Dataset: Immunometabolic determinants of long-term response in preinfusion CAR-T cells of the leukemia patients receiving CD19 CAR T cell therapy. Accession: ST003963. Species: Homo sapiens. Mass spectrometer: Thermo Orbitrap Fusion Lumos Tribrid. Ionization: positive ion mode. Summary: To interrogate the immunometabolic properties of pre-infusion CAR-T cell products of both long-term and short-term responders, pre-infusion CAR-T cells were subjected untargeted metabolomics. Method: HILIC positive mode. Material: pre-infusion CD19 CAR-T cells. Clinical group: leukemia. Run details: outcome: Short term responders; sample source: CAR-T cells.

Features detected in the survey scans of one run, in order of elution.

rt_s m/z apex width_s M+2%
194 163.0977 6.0e5 7 -
194 179.0928 1.4e5 4 -
195 110.0712 1.0e6 3 -
195 140.0818 7.3e5 4 -
195 122.0713 6.2e5 4 -
195 112.0869 5.2e5 3 -
195 151.0975 3.9e5 4 -
195 190.1087 3.1e5 3 -
195 137.0821 2.8e5 4 -
195 76.0393 2.8e5 9 -
195 165.1133 2.7e5 2 -
195 161.0821 2.4e5 4 -
195 204.1241 1.8e5 3 -
195 178.1088 1.8e5 3 -
195 229.1194 1.4e5 4 -
195 153.1135 1.4e5 4 -
195 142.0975 1.3e5 39 -
195 188.0929 1.3e5 4 -
195 216.1239 1.1e5 12 -
195 148.0871 1.1e5 4 -
195 84.0556 1.1e5 3 -
195 165.0770 9.8e4 4 -
195 184.1082 9.8e4 8 -
195 171.1127 9.5e4 10 -
196 146.1540 2.2e5 44 -
197 114.0912 6.8e5 5 -
197 123.0803 6.3e5 7 -
197 119.0815 2.6e5 6 -
197 128.0818 1.3e5 4 -
197 211.9972 9.4e4 8 -
199 178.2833 3.5e5 3 -
199 113.1072 7.1e5 4 -
199 611.1844 1.6e5 7 -
200 202.2274 1.1e5 7 -
200 392.2283 1.0e5 10 -
201 120.0808 8.0e5 89 -
201 110.0712 7.2e5 10 -
201 140.0818 5.5e5 2 -
201 102.1277 3.6e5 81 -
201 123.0803 5.9e5 3 -
